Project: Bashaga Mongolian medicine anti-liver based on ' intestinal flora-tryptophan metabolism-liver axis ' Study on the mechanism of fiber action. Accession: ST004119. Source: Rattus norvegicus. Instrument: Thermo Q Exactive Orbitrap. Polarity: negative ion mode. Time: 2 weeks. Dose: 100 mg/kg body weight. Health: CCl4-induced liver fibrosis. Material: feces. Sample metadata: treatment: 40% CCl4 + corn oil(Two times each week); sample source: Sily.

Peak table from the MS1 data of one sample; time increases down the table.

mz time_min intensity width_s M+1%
162.019 7.61 1.1e5 116 -
603.263 7.61 1.0e5 9 -
457.296 7.61 9.8e4 15 -
123.901 7.61 7.8e4 92 -
473.290 7.61 5.0e4 31 -
496.335 7.61 4.9e4 15 -
568.366 7.61 4.2e4 9 -
437.269 7.61 4.0e4 15 -
262.858 7.61 3.9e4 70 -
184.901 7.61 3.7e4 28 -
342.844 7.61 3.7e4 26 -
196.810 7.61 3.1e4 15 -
158.977 7.61 3.0e4 11 -
103.919 7.65 2.6e5 66 -
423.296 7.65 2.5e5 9 -
255.822 7.65 1.7e5 105 -
324.846 7.65 1.4e5 26 -
307.856 7.65 1.4e5 70 -
144.942 7.65 7.9e4 107 -
241.893 7.65 7.0e4 33 -
504.341 7.65 5.7e4 20 -
208.936 7.65 4.6e4 44 -
511.328 7.65 4.4e4 11 -
314.817 7.65 4.2e4 17 -
621.399 7.65 3.7e4 9 -
325.854 7.65 3.0e4 20 -
277.144 7.69 2.1e5 9 -
551.304 7.69 1.7e5 24 34
471.347 7.69 1.5e5 7 -
291.160 7.69 1.1e5 7 -
451.306 7.69 8.4e4 66 -
590.346 7.69 7.2e4 9 -
449.291 7.69 7.1e4 22 -
341.270 7.69 5.7e4 9 -
553.318 7.69 5.4e4 46 -
495.314 7.69 3.9e4 26 -
190.858 7.69 3.3e4 39 -
211.946 7.69 3.2e4 26 -
193.910 7.72 1.5e5 46 -
527.304 7.72 1.0e5 22 -
423.111 7.72 8.6e4 15 -
351.185 7.72 6.5e4 9 -
653.372 7.72 6.2e4 13 -
397.095 7.72 4.9e4 17 -
551.062 7.72 4.4e4 15 -
497.348 7.72 4.3e4 42 -
455.246 7.72 4.2e4 20 -
405.264 7.72 4.0e4 20 -
111.019 7.72 3.7e4 24 -
166.022 7.72 3.1e4 17 -
523.272 7.72 3.1e4 17 -
552.203 7.76 5.0e5 9 27
373.205 7.76 4.7e5 11 -
520.265 7.76 4.7e5 9 -
477.358 7.76 3.7e5 11 51
537.255 7.76 2.2e5 9 -
333.205 7.76 2.2e5 7 -
573.379 7.76 2.2e5 9 -
491.338 7.76 1.9e5 15 39
502.294 7.76 1.6e5 9 32
363.221 7.76 7.5e4 24 -
529.317 7.76 6.3e4 11 -
464.346 7.76 4.6e4 24 -
190.014 7.76 4.0e4 37 -
454.325 7.76 3.4e4 35 -
577.280 7.76 3.4e4 9 -
241.911 7.76 3.3e4 24 -
587.322 7.80 2.9e5 7 -
564.332 7.80 2.7e5 9 35
475.306 7.80 2.2e5 11 27
699.380 7.80 2.0e5 11 53
257.819 7.80 1.8e5 92 -
481.262 7.80 1.4e5 11 -
742.386 7.80 1.3e5 7 -
525.288 7.80 9.4e4 15 -
647.361 7.80 6.6e4 9 -
403.285 7.80 5.8e4 9 -
297.827 7.80 5.4e4 37 -
491.301 7.80 4.5e4 28 -
349.867 7.80 3.2e4 68 -
279.233 7.83 4.0e5 11 -
323.222 7.83 3.1e5 11 -
356.281 7.83 1.2e5 7 -
241.180 7.83 1.2e5 11 -
445.332 7.83 9.9e4 24 31
389.237 7.83 8.2e4 11 -
519.368 7.83 4.1e4 29 -
427.285 7.83 4.0e4 15 -
128.009 7.87 4.4e5 54 -
222.829 7.87 3.6e5 74 -
371.152 7.87 3.6e5 11 18
396.092 7.87 3.0e5 17 -
224.826 7.87 3.0e5 76 -
102.947 7.87 2.8e5 111 -
201.801 7.87 1.9e5 59 -
163.928 7.87 1.8e5 94 -
580.327 7.87 1.7e5 18 34
398.089 7.87 1.7e5 17 28
493.317 7.87 1.5e5 13 37
209.948 7.87 1.4e5 63 -
339.214 7.87 1.2e5 15 -
226.823 7.87 1.1e5 85 -
539.303 7.87 9.5e4 22 -
432.069 7.87 9.4e4 15 -
193.815 7.87 9.4e4 48 -
481.298 7.87 9.2e4 20 -
519.242 7.87 8.9e4 9 -
406.121 7.87 8.0e4 17 -
249.848 7.87 7.6e4 52 -
354.150 7.87 7.5e4 9 -
136.909 7.87 7.4e4 87 -
517.082 7.87 6.8e4 11 -
569.405 7.87 6.1e4 9 -
298.238 7.87 6.1e4 9 -
534.073 7.87 6.1e4 11 -
251.846 7.87 6.1e4 55 -
625.467 7.87 5.6e4 37 -
416.150 7.87 5.5e4 15 -
459.347 7.87 5.3e4 18 -
433.140 7.87 4.8e4 11 -
182.896 7.87 4.1e4 26 -
537.325 7.91 4.9e5 13 33
480.310 7.91 2.7e5 9 -
608.317 7.91 2.5e5 9 -
530.302 7.91 1.4e5 9 -
176.836 7.91 1.4e5 55 -
640.255 7.91 1.2e5 7 -
476.284 7.91 9.1e4 9 -
439.139 7.91 7.8e4 7 -
338.859 7.91 7.2e4 98 -
197.905 7.91 5.8e4 50 -
299.259 7.91 5.1e4 22 -
320.886 7.91 4.8e4 35 -
448.351 7.91 3.9e4 9 -
247.898 7.91 3.9e4 59 -
180.830 7.91 3.4e4 24 -
334.863 7.91 3.1e4 31 -
188.861 7.91 3.0e4 22 -
343.893 7.91 3.0e4 13 -
460.277 7.91 2.9e4 15 -
315.254 7.94 2.9e5 11 -
469.295 7.94 1.8e5 11 -
612.260 7.94 1.3e5 9 -
178.833 7.94 9.0e4 85 -
362.875 7.94 6.8e4 79 -
508.355 7.94 6.2e4 52 -
571.327 7.94 4.8e4 9 -
191.931 7.94 3.3e4 33 -
460.315 7.94 3.1e4 11 -
187.928 7.94 3.1e4 13 -
434.071 7.98 3.9e5 9 -
291.196 7.98 3.5e5 9 -
336.858 7.98 2.2e5 90 -
242.899 7.98 8.9e4 39 -
505.317 7.98 6.9e4 31 -
445.296 7.98 5.8e4 37 -
341.195 7.98 5.5e4 46 -
472.833 7.98 4.9e4 103 -
439.285 7.98 4.2e4 15 -
659.510 8.02 4.1e5 13 44
507.332 8.02 2.8e5 15 27
453.301 8.02 1.9e5 13 -
499.273 8.02 1.3e5 11 -
361.259 8.02 1.2e5 9 -
463.379 8.02 7.0e4 20 -
257.212 8.02 6.1e4 9 -
537.343 8.02 3.5e4 13 -
341.206 8.02 3.3e4 37 -
762.532 8.02 3.1e4 22 -
431.246 8.02 3.1e4 11 -
623.325 8.05 3.7e5 11 32
512.322 8.05 2.6e5 9 26
517.314 8.05 2.6e5 11 -
548.341 8.05 2.5e5 9 32
549.252 8.05 2.3e5 9 -
535.309 8.05 1.1e5 11 -
303.200 8.05 6.5e4 13 -
522.334 8.05 5.5e4 18 -
427.251 8.05 5.4e4 9 -
653.462 8.05 3.9e4 70 -
538.215 8.05 3.7e4 9 -
527.338 8.05 3.5e4 11 -
280.124 8.05 3.4e4 22 -
429.297 8.09 4.3e5 13 33
495.278 8.09 9.4e4 18 -
425.269 8.09 8.1e4 11 -
246.895 8.09 6.4e4 63 -
157.862 8.09 6.4e4 85 -
455.241 8.09 5.4e4 9 -
561.327 8.13 2.9e5 9 31
576.333 8.13 2.4e5 9 -
624.351 8.13 1.3e5 9 -
551.300 8.13 1.1e5 9 -
540.353 8.13 6.7e4 22 -
541.357 8.13 4.0e4 9 -
407.187 8.13 3.7e4 55 -
222.913 8.13 3.6e4 20 -
598.299 8.13 3.3e4 9 -
521.330 8.13 3.1e4 68 -
405.301 8.16 4.4e5 11 28
